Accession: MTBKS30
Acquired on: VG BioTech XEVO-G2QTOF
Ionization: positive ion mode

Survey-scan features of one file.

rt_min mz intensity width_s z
5.19 235.170 1.0e3 4 -
5.19 663.114 9.7e2 3 -
5.19 473.156 8.1e2 4 -
5.19 239.128 7.1e2 2 1
5.19 1256.384 6.9e2 1 1
5.19 646.256 8.2e2 1 1
5.19 624.161 5.7e2 3 -
5.19 1020.350 5.1e2 3 -
5.19 1133.332 1.3e3 3 -
5.19 527.205 5.0e2 2 -
5.19 203.180 4.5e2 2 -
5.20 203.178 5.8e2 4 -
5.20 634.230 5.7e2 2 -
5.20 554.250 4.8e2 1 -
5.20 1213.292 4.6e2 3 1
5.20 1116.307 7.3e2 2 -
5.20 589.144 8.2e2 2 -
5.20 663.125 7.7e2 2 -
5.20 818.295 6.1e2 2 -
5.20 439.286 7.2e2 3 -
5.20 526.189 5.2e2 3 -
5.20 1135.346 4.5e2 3 -
5.23 741.253 8.3e2 1 -
5.23 527.193 1.0e3 5 -
5.23 646.267 4.6e2 1 -
5.23 554.240 6.7e2 1 -
5.23 529.199 6.4e2 2 -
5.23 483.223 5.5e2 2 -
5.23 643.196 4.4e2 3 -
5.23 135.116 1.0e3 4 -
5.23 763.269 9.8e2 1 -
5.24 598.210 4.5e2 2 -
5.24 576.299 6.2e2 2 -
5.24 691.217 5.3e2 1 -
5.24 627.177 4.8e2 1 -
5.24 492.175 7.8e2 1 -
5.24 1217.310 4.4e2 2 1
5.25 1118.344 7.6e2 3 -
5.25 1120.365 4.8e2 2 -
5.25 636.312 6.1e2 1 -
5.25 495.191 4.8e2 1 -
5.25 643.282 6.3e2 1 -
5.25 690.226 1.4e3 3 1
5.25 594.163 9.2e2 2 -
5.25 1139.365 1.2e3 1 -
5.25 484.198 7.2e2 2 -
5.25 526.178 4.9e2 4 -
5.25 764.260 4.4e2 1 -
5.26 466.198 6.7e2 2 -
5.26 579.192 4.7e2 1 -
5.26 269.226 5.2e2 1 -
5.26 529.208 1.2e3 3 1
5.26 374.193 5.0e2 1 -
5.26 637.320 6.2e2 3 -
5.26 475.171 4.5e2 3 -
5.26 1217.323 7.9e2 3 -
5.26 494.296 5.1e2 1 -
5.27 317.196 5.5e2 2 -
5.27 466.192 7.7e2 1 -
5.27 573.144 6.2e2 3 -
5.27 494.303 4.9e2 1 -
5.27 269.229 4.8e2 1 -
5.28 177.054 1.4e3 3 -
5.28 636.321 1.0e3 2 -
5.28 513.201 8.9e2 1 -
5.28 573.147 5.7e2 1 1
5.28 1117.352 5.3e2 1 -
5.29 594.165 6.7e2 2 -
5.29 345.160 7.4e2 1 -
5.29 495.195 6.6e2 5 -
5.29 1019.355 4.4e2 1 1
5.29 1119.353 1.3e3 4 -
5.29 616.299 6.6e2 3 -
5.29 608.148 5.9e2 1 -
5.29 820.285 4.8e2 2 -
5.29 513.207 1.3e3 2 -
5.29 1217.307 4.8e2 1 -
5.29 1121.348 4.7e2 3 -
5.29 594.157 8.5e2 2 -
5.29 1022.373 4.7e2 0 -
5.30 247.134 8.4e2 1 -
5.30 611.150 5.4e2 1 -
5.30 1120.355 8.8e2 3 -
5.30 552.221 4.6e2 3 -
5.30 644.194 4.5e2 1 -
5.30 1022.393 1.1e3 2 -
5.30 616.291 8.3e2 1 -
5.30 611.179 7.6e2 1 -
5.30 529.209 5.9e2 2 -
5.30 1120.341 5.7e2 2 -
5.31 1021.383 1.2e3 2 -
5.31 1138.350 5.7e2 1 -
5.31 634.315 5.5e2 1 -
5.31 1119.337 8.6e2 1 -
5.31 491.172 7.6e2 4 -
5.31 818.257 5.0e2 1 -
5.31 665.128 4.9e2 3 -
5.31 634.304 4.4e2 3 -
5.32 276.623 5.4e2 1 -
5.32 612.255 5.1e2 1 -
5.32 484.193 6.0e2 1 -
5.32 431.221 4.9e2 2 1
5.33 276.628 5.4e2 1 2
5.33 1022.377 4.9e2 1 -
5.33 276.624 7.7e2 2 2
5.33 525.183 7.4e2 1 -
5.33 631.294 6.3e2 1 -
5.33 612.262 9.7e2 2 -
5.33 611.164 5.8e2 1 -
5.34 552.237 1.4e3 0 -
5.34 607.158 5.3e2 1 -
5.34 428.189 8.3e2 2 -
5.34 644.202 5.1e2 3 -
5.34 307.167 7.2e2 1 1
5.34 576.301 5.8e2 2 1
5.34 613.267 4.6e2 2 -
5.34 552.244 9.9e2 1 -
5.34 612.277 6.8e2 1 -
5.34 202.116 5.4e2 3 -
5.34 818.296 4.4e2 1 -
5.35 725.378 9.5e2 0 -
5.35 613.195 7.3e2 2 -
5.35 125.059 5.3e2 3 -
5.35 454.267 5.2e2 2 -
5.35 552.237 1.1e3 1 -
5.35 579.184 4.7e2 1 -
5.35 706.345 8.3e2 2 1
5.35 737.353 7.0e2 1 -
5.35 610.176 6.2e2 1 -
5.35 428.188 6.1e2 1 -
5.35 612.254 5.5e2 1 -
5.35 311.239 5.5e2 2 -
5.36 344.167 8.8e2 2 -
5.36 595.186 6.4e2 2 1
5.36 513.195 5.1e2 1 -
5.36 510.194 4.8e2 1 -
5.36 335.664 7.1e2 1 -
5.36 632.280 5.6e2 1 -
5.36 566.208 5.0e2 1 -
5.36 707.360 5.9e2 1 -
5.36 494.196 5.4e2 1 -
5.37 725.370 1.0e3 2 1
5.37 441.300 9.3e2 3 -
5.37 762.273 7.3e2 1 1
5.38 158.961 5.8e2 4 -
5.38 111.020 6.8e2 4 -
5.39 579.191 1.1e3 1 -
5.39 762.258 6.3e2 1 -
5.39 592.170 5.0e2 1 -
5.39 690.242 4.7e2 1 -
5.39 491.182 5.2e2 1 -
5.40 579.188 1.1e3 3 -
5.40 672.210 6.2e2 2 -
5.40 496.200 4.5e2 1 -
5.40 201.164 1.1e3 8 -
5.40 639.208 6.9e2 1 -
5.40 690.221 1.3e3 2 -
5.40 759.318 7.3e2 3 -
5.40 547.197 6.0e2 1 -
5.40 525.181 4.8e2 2 -
5.40 287.056 5.3e2 1 -
5.41 1133.337 5.6e2 1 -
5.41 237.185 6.5e2 2 -
5.41 691.230 4.5e2 1 -
5.41 639.194 1.1e3 2 1
5.41 608.152 5.7e2 3 -
5.42 586.224 4.8e2 1 -
5.42 341.145 1.0e3 2 2
5.42 513.219 8.0e2 3 -
5.42 639.182 7.5e2 2 -
5.42 525.177 4.7e2 1 -
5.42 547.197 7.1e2 1 1
5.42 503.211 4.6e2 3 -
5.43 499.197 1.0e3 2 -
5.43 547.208 1.3e3 3 -
5.43 1170.379 8.1e2 1 -
5.43 1171.360 6.8e2 3 -
5.43 1154.347 7.7e2 4 1
5.43 1133.326 5.7e2 1 1
5.43 568.217 1.3e3 8 -
5.43 628.157 5.6e2 3 -
5.43 530.199 5.3e2 3 -
5.44 1054.375 8.2e2 2 1
5.44 586.232 7.3e2 2 -
5.44 495.213 6.8e2 1 -
5.44 567.215 5.6e2 1 -
5.44 1072.378 5.6e2 2 -
5.45 317.195 8.9e2 3 -
5.45 241.069 5.0e2 2 -
5.45 174.076 4.8e2 1 -
5.45 1053.374 1.4e3 6 -
5.45 593.159 5.5e2 1 -
5.45 667.188 8.3e2 2 1
5.45 495.303 5.7e2 1 -
5.45 487.181 5.5e2 1 -
5.45 555.134 5.5e2 3 -
5.45 566.222 5.4e2 1 -
5.45 97.028 6.7e2 2 -
5.45 135.116 4.5e2 2 -
5.45 1251.284 7.9e2 1 -
